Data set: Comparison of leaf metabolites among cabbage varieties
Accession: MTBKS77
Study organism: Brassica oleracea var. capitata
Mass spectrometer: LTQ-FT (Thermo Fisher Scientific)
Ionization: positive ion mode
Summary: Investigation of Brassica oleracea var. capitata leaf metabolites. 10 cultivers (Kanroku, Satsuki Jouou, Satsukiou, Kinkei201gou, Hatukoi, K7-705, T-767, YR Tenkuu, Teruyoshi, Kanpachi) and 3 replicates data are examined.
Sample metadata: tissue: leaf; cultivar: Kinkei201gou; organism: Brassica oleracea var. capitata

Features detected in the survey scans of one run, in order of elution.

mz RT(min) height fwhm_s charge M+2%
1101.701 3.97 5.8e5 10 1 22
235.180 3.97 5.0e5 10 1 -
311.995 3.97 3.6e5 10 1 -
810.400 3.97 3.4e5 6 2 -
810.376 3.97 3.0e5 6 2 -
540.613 3.97 1.9e5 9 3 -
818.415 3.97 1.8e5 9 2 -
267.951 3.97 1.5e5 9 - -
265.954 3.97 1.5e5 10 - -
235.179 3.97 1.2e5 6 1 -
625.277 3.97 1.0e5 10 1 -
1217.559 3.97 9.9e4 18 - -
1118.725 3.97 7.4e4 18 1 29
376.040 4.00 1.5e5 7 1 -
1101.670 4.00 1.1e5 13 1 -
235.180 4.14 3.4e5 13 1 -
810.900 4.14 1.7e5 8 - -
810.875 4.14 1.6e5 8 - -
309.995 4.14 1.3e5 7 - -
307.994 4.14 1.2e5 7 1 77
235.179 4.14 7.3e4 8 - -
811.400 4.14 7.1e4 7 - -
311.001 4.16 1.0e5 8 - -
308.001 4.47 9.0e5 6 1 87
311.995 4.47 2.3e5 6 1 9
376.039 4.47 1.5e5 6 - -
818.415 4.47 1.1e5 10 2 -
265.954 4.47 8.5e4 11 1 103
609.281 4.50 2.2e6 10 1 6
810.417 4.50 1.0e6 10 2 -
235.180 4.50 3.7e5 11 1 -
1101.700 4.50 3.1e5 11 1 22
810.375 4.50 1.3e5 10 2 -
810.400 4.50 1.3e5 10 2 -
309.004 4.50 1.2e5 11 1 -
540.613 4.50 1.2e5 12 3 -
625.277 4.50 6.8e4 10 1 -
378.036 4.52 1.4e5 12 1 25
810.417 4.76 1.1e6 8 2 -
309.998 4.76 6.9e5 5 1 33
309.004 4.76 1.2e5 5 - -
540.613 4.76 1.0e5 8 - -
818.917 4.76 8.6e4 8 - -
265.954 4.76 8.1e4 8 - -
267.951 4.76 7.7e4 8 - -
609.238 4.76 6.4e4 8 - -
235.180 4.88 3.4e5 10 - -
609.257 4.88 2.8e5 11 1 4
1102.701 4.88 2.7e5 11 - -
311.995 4.88 2.3e5 5 - -
810.373 4.88 1.9e5 9 2 -
810.399 4.88 1.8e5 11 2 -
307.998 4.88 1.6e5 9 - -
309.995 4.88 1.3e5 9 - -
307.994 4.88 1.1e5 9 1 98
540.947 4.88 8.7e4 6 - -
235.179 4.88 7.3e4 8 1 -
609.280 4.95 2.1e6 11 1 6
308.001 4.95 8.6e5 11 1 84
311.995 4.95 2.3e5 6 - -
376.038 4.95 1.4e5 19 - -
378.035 4.95 1.2e5 10 1 31
818.413 4.95 1.1e5 10 1 -
540.612 4.95 1.0e5 14 - -
267.951 4.95 1.0e5 6 - -
625.276 4.95 7.8e4 11 1 -
236.184 4.95 7.2e4 10 - -
308.002 5.06 3.1e5 9 1 2
235.180 5.33 1.6e5 10 - -
609.280 5.60 1.9e6 11 1 6
810.415 5.60 9.5e5 8 2 -
309.997 5.60 6.1e5 11 1 35
235.180 5.60 3.3e5 14 1 -
609.257 5.60 2.8e5 6 1 7
810.373 5.60 2.2e5 6 2 -
810.398 5.60 1.6e5 9 2 -
307.998 5.60 1.5e5 6 - -
376.038 5.60 1.1e5 11 - -
307.994 5.60 1.1e5 6 1 99
309.004 5.60 9.9e4 11 - -
818.413 5.60 8.8e4 8 2 -
378.035 5.60 8.6e4 14 - -
540.612 5.60 7.8e4 6 3 -
235.179 5.60 7.3e4 8 1 -
376.038 5.77 9.9e4 11 - -
235.180 5.80 3.1e5 6 - -
810.372 5.80 1.7e5 6 2 -
810.399 5.80 1.6e5 6 2 -
540.612 5.80 7.1e4 6 - -
235.180 5.93 3.1e5 15 1 -
235.179 5.93 6.4e4 15 1 -
609.280 5.97 2.1e6 12 1 5
810.416 5.97 8.3e5 12 2 -
308.000 5.97 7.3e5 10 1 90
1101.699 5.97 3.5e5 12 1 22
311.995 5.97 2.2e5 10 1 8
810.399 5.97 2.0e5 10 2 -
810.374 5.97 1.7e5 10 2 -
307.998 5.97 1.5e5 8 - -
376.038 5.97 1.3e5 13 1 87
307.994 5.97 9.4e4 10 1 102
265.954 5.97 8.9e4 10 - -
818.414 5.97 8.3e4 12 2 -
540.612 5.97 8.2e4 10 3 -
267.951 5.97 7.9e4 12 - -
609.282 6.15 2.8e6 8 1 6
308.001 6.15 1.1e6 6 - -
810.418 6.15 9.3e5 8 2 -
309.998 6.15 9.0e5 6 - -
540.613 6.15 1.1e5 8 - -
625.278 6.15 8.0e4 8 - -
235.182 6.15 7.2e4 13 - -
378.034 6.25 1.6e5 6 1 -
427.095 6.27 9.5e4 7 - -
191.103 6.27 7.6e4 7 - -
325.120 6.29 6.4e4 10 - -
174.076 6.32 6.6e4 7 - -
381.079 6.37 4.2e5 6 1 8
494.153 6.37 1.2e5 28 1 -
276.119 6.41 2.5e5 9 1 -
618.235 6.41 2.0e5 9 - -
276.117 6.41 7.1e4 9 - -
458.186 6.44 3.8e5 7 1 -
1044.382 6.44 1.1e5 13 1 -
522.202 6.44 8.4e4 13 - -
490.176 6.46 3.9e5 11 1 -
685.239 6.46 1.4e5 11 - -
723.195 6.49 2.0e5 18 - -
503.208 6.49 1.3e5 9 1 -
1065.311 6.49 6.9e4 13 - -
360.150 6.51 4.9e5 21 1 -
264.071 6.51 4.2e5 14 1 -
381.079 6.51 3.6e5 19 1 3
702.266 6.51 3.0e5 14 1 -
264.069 6.51 9.3e4 14 - -
380.032 6.51 7.7e4 20 - -
606.187 6.51 6.7e4 10 - -
264.066 6.51 6.4e4 14 - -
504.192 6.56 5.5e5 7 1 -
623.214 6.56 1.0e5 9 - -
846.308 6.56 7.5e4 7 - -
644.143 6.58 8.0e4 11 1 -
242.087 6.66 9.5e4 4 - -
263.016 6.71 1.9e5 13 - -
381.079 6.71 1.3e5 6 - -
380.032 6.71 7.9e4 25 - -
242.087 6.74 1.6e5 12 - -
424.040 6.86 5.4e5 6 - -
344.083 6.86 3.0e5 6 - -
424.036 6.86 6.7e4 9 - -
541.119 6.90 6.5e5 6 - -
731.123 6.90 3.1e5 6 - -
1495.762 6.90 1.0e5 14 - -
159.111 6.90 8.8e4 12 - -
171.112 6.90 8.7e4 6 - -
342.137 6.90 6.6e4 7 - -
308.091 6.93 1.1e6 10 - -
308.088 6.93 2.5e5 10 - -
308.085 6.93 2.1e5 10 - -
159.112 6.93 8.6e4 10 - -
159.113 7.09 1.1e5 15 - -
378.035 7.35 3.0e5 230 - -
235.180 7.52 1.6e5 119 - -
380.032 7.69 8.5e4 101 - -
210.061 7.93 1.0e5 10 - -
210.061 8.04 1.1e5 45 1 -
235.180 9.13 1.3e5 32 - -
380.032 9.19 8.3e4 103 1 -
235.181 9.91 1.3e5 17 1 -
308.091 10.04 1.8e6 7 1 -
308.088 10.04 4.3e5 7 1 -
308.085 10.04 3.2e5 7 - -
210.061 10.20 1.8e5 7 - -
402.087 10.23 1.1e5 13 1 -
210.061 10.26 2.2e5 16 - -
307.083 11.26 9.9e4 16 - -
173.128 11.74 9.4e4 18 - -
380.032 11.80 7.3e4 109 - -
173.128 12.11 4.4e5 11 1 -
173.126 12.11 9.8e4 11 - -
173.127 12.11 7.7e4 11 - -
263.142 12.18 1.3e5 13 1 -
223.108 12.23 1.6e5 7 - -
182.081 12.23 1.4e5 9 - -
369.129 12.23 8.2e4 5 - -
235.181 12.32 1.3e5 12 - -
268.104 12.32 1.2e5 8 - -
173.129 12.47 1.9e5 8 - -
173.128 12.53 4.3e5 11 - -
173.126 12.53 9.5e4 10 - -
173.127 12.53 7.8e4 12 - -
235.180 12.87 1.6e5 129 - -
342.141 12.93 7.9e4 6 - -
235.180 13.45 1.7e5 24 1 -
325.139 13.76 3.8e5 9 - -
325.137 13.76 6.5e4 9 - -
235.180 14.08 1.7e5 20 1 -
235.180 14.31 1.8e5 16 1 -
235.180 14.46 1.8e5 8 1 -
166.085 14.59 1.5e5 12 1 -
235.180 14.64 2.0e5 25 - -
207.113 14.67 8.4e5 10 1 -
166.086 14.67 6.1e5 10 1 -
207.112 14.67 2.1e5 10 1 -
207.110 14.67 1.4e5 10 1 -
166.084 14.67 1.1e5 10 - -
609.256 14.67 6.9e4 321 - -
610.283 14.70 1.3e5 606 - -
207.114 14.70 1.1e5 10 1 -
473.212 14.70 1.1e5 9 - -
630.141 14.76 1.0e5 8 - -
482.089 14.84 1.5e5 9 - -
385.106 14.84 8.5e4 11 - -
235.180 15.09 2.0e5 28 1 -
220.118 15.12 6.3e4 9 - -
354.078 15.23 2.8e5 10 1 10
380.032 15.23 9.8e4 192 1 -
810.916 15.64 1.5e5 604 - -
1119.724 16.05 8.4e4 109 - -
810.415 16.08 1.8e5 600 - -
773.213 16.12 9.1e4 11 1 -
609.280 16.24 4.5e5 607 - -
235.180 16.30 2.3e5 62 - -
1118.721 16.30 1.2e5 237 - -
378.035 16.48 3.7e5 349 1 -
372.128 16.57 8.7e4 14 1 -
355.102 16.62 1.5e6 14 1 2
356.105 16.62 3.0e5 12 1 -
235.180 16.62 2.5e5 52 1 -
355.099 16.62 2.4e5 15 1 12
726.224 16.62 2.1e5 12 1 4
355.094 16.62 2.0e5 14 1 -
377.041 16.62 6.5e4 247 - -
811.418 16.77 7.2e4 338 - -
483.121 17.02 3.1e5 11 1 10
369.111 17.10 1.4e6 16 1 5
817.173 17.10 7.6e5 12 1 11
1101.696 17.10 2.7e5 21 1 22
449.068 17.10 2.5e5 14 1 9
369.102 17.10 2.0e5 16 1 4
914.156 17.10 1.7e5 19 1 16
834.200 17.10 1.2e5 19 - -
817.156 17.10 1.2e5 14 1 10
817.130 17.10 1.1e5 12 1 -
1265.234 17.10 1.0e5 10 1 39
1021.263 17.14 2.4e5 9 1 7
369.108 17.14 2.2e5 16 1 33
1101.220 17.14 1.4e5 9 1 18
897.130 17.14 1.2e5 12 1 -
653.158 17.17 1.1e6 9 1 9
205.097 17.17 3.6e5 9 1 -
857.249 17.17 1.9e5 7 1 -
670.185 17.17 1.7e5 11 1 -
246.124 17.17 1.6e5 9 1 -
1118.246 17.17 1.1e5 11 1 18
573.201 17.17 7.6e4 9 1 -
205.096 17.17 7.2e4 14 - -
466.095 17.22 9.6e5 23 1 9
483.121 17.22 2.1e5 10 1 -
931.183 17.22 1.4e5 10 1 15
377.041 17.40 7.3e4 56 - -
566.208 17.55 4.5e5 9 1 -
380.032 17.73 1.2e5 145 - -
434.202 17.73 7.2e4 9 - -
399.165 17.73 7.0e4 7 - -
235.180 18.02 2.8e5 66 - -
386.050 18.21 1.2e5 10 - -
339.107 18.33 2.7e5 12 1 -
355.102 18.36 2.0e5 17 - -
380.032 18.43 1.3e5 46 1 13
235.180 18.46 2.9e5 24 - -
318.156 18.51 1.0e6 8 1 -
319.159 18.51 2.1e5 8 - -
318.153 18.51 1.8e5 8 1 -
318.149 18.51 1.6e5 8 1 -
377.041 18.51 8.7e4 94 - -
700.281 18.57 1.1e5 8 - -
399.122 18.65 9.8e5 10 1 4
496.105 18.65 8.6e5 10 1 13
877.194 18.65 2.8e5 10 1 -
479.079 18.65 1.7e5 10 1 -
974.177 18.65 1.5e5 10 1 -
513.132 18.68 1.4e5 12 1 10
399.118 18.68 1.2e5 19 1 34
991.204 18.68 9.6e4 10 1 13
496.089 18.68 9.3e4 12 1 14
399.127 18.68 7.0e4 10 1 -
470.105 18.89 1.1e5 9 - -
387.128 18.92 1.5e5 9 1 -
369.118 18.92 1.5e5 12 1 -
457.127 18.92 1.3e5 10 1 -
613.126 18.98 1.2e5 11 - -
470.165 18.98 1.2e5 11 - -
487.192 18.98 1.1e5 11 1 -
235.180 19.05 2.8e5 34 1 -
332.171 19.13 1.5e5 9 - -
663.213 19.16 2.2e5 8 1 -
904.308 19.16 9.8e4 8 1 -
404.155 19.34 3.6e5 11 1 -
790.276 19.34 1.5e5 9 1 -
225.076 19.34 8.2e4 9 - -
556.105 19.37 5.8e5 7 1 6
387.201 19.47 5.0e5 11 1 -
404.228 19.47 9.6e4 9 - -
387.197 19.47 7.4e4 11 - -
235.180 19.55 3.0e5 47 - -
379.038 19.55 6.8e4 145 - -
380.032 19.58 1.4e5 96 1 -
236.184 20.06 6.6e4 51 - -
379.038 20.32 6.5e4 58 - -
772.266 20.44 1.1e5 9 1 -
399.122 20.47 9.1e4 9 - -
496.105 20.47 7.1e4 9 - -
251.085 20.51 1.6e5 8 - -
235.180 20.60 3.2e5 17 - -
437.147 20.94 1.1e5 7 - -
236.184 20.94 6.8e4 64 - -
437.149 21.00 3.2e5 5 1 5
308.113 21.00 1.0e5 12 1 -
869.271 21.10 1.5e5 8 - -
235.180 21.45 3.3e5 59 - -
377.041 21.45 8.4e4 172 - -
235.180 21.74 3.2e5 13 1 -
517.155 21.74 9.5e4 9 - -
235.180 21.93 3.2e5 18 - -
496.131 22.71 4.1e5 10 1 12
235.180 22.77 3.4e5 40 1 -
377.041 22.77 8.8e4 99 - -
323.123 22.93 5.5e5 12 1 -
235.180 22.93 3.3e5 8 - -
628.213 22.93 2.5e5 12 1 -
323.121 22.93 1.2e5 12 1 -
324.127 22.93 1.1e5 12 - -
914.371 22.93 1.0e5 13 1 17
323.117 22.93 7.9e4 12 1 -
411.139 22.93 6.9e4 6 - -
306.097 22.96 4.9e5 12 1 -
306.095 22.96 1.0e5 12 1 -
611.187 22.96 1.0e5 10 1 -
306.091 22.96 6.9e4 12 1 -
394.113 22.99 7.5e4 9 - -
531.170 23.29 2.3e6 10 1 3
235.180 23.29 3.4e5 41 - -
1061.335 23.29 1.6e5 8 1 -
1285.404 23.29 1.1e5 10 - -
772.266 23.32 8.2e5 12 1 8
772.227 23.32 1.4e5 10 1 6
772.250 23.32 1.2e5 10 1 12
353.134 23.36 7.7e4 10 - -
236.184 23.49 7.8e4 64 - -
475.181 23.61 9.0e4 8 - -
501.160 23.63 9.3e5 8 1 -
742.255 23.63 4.5e5 10 1 7
723.213 23.73 1.0e5 11 1 -
236.184 23.73 7.0e4 17 - -
235.180 23.98 3.4e5 26 - -
772.266 24.06 1.1e5 11 1 -
531.170 24.09 1.6e5 11 1 -
235.180 24.16 3.5e5 19 - -
457.206 24.23 1.6e5 9 1 -
236.184 24.34 7.8e4 41 - -
379.038 24.38 7.0e4 227 1 44
457.290 24.53 1.4e5 11 1 -
236.184 24.63 7.0e4 17 - -
459.222 24.66 8.4e4 9 - -
378.035 24.74 4.7e5 483 - -
235.180 24.74 3.5e5 26 - -
235.180 25.03 3.3e5 18 - -
737.228 25.22 1.8e6 11 1 10
978.323 25.22 3.9e5 11 1 19
737.194 25.22 2.3e5 11 1 9
236.184 25.25 7.8e4 79 - -
619.276 25.40 7.1e4 9 - -
707.218 25.53 1.1e6 9 1 6
948.314 25.53 2.6e5 11 1 16
707.186 25.53 1.5e5 9 1 -
737.228 25.59 1.9e5 18 1 12
459.306 25.65 1.1e5 6 - -
235.180 25.72 3.5e5 11 - -
236.184 25.83 7.7e4 44 - -
707.218 25.90 1.6e5 13 1 -
235.180 26.17 3.6e5 29 - -
810.917 26.35 2.1e5 1725 - -
235.180 26.38 3.5e5 10 - -
235.180 26.60 3.4e5 13 1 -
737.228 26.69 2.0e5 10 1 -
236.184 26.87 8.0e4 25 - -
380.032 26.95 1.5e5 422 1 -
707.218 26.95 9.0e4 9 - -
235.180 27.01 3.8e5 36 - -
235.180 27.32 3.8e5 9 - -
737.228 27.43 9.2e4 10 1 -
235.180 27.61 3.7e5 22 - -
236.184 27.89 7.7e4 19 - -
236.184 27.99 8.2e4 61 - -
235.180 28.10 3.8e5 23 - -
235.180 28.31 3.6e5 16 - -
810.415 28.31 2.4e5 1720 - -
236.184 28.47 8.3e4 36 - -
235.180 28.62 3.7e5 15 - -
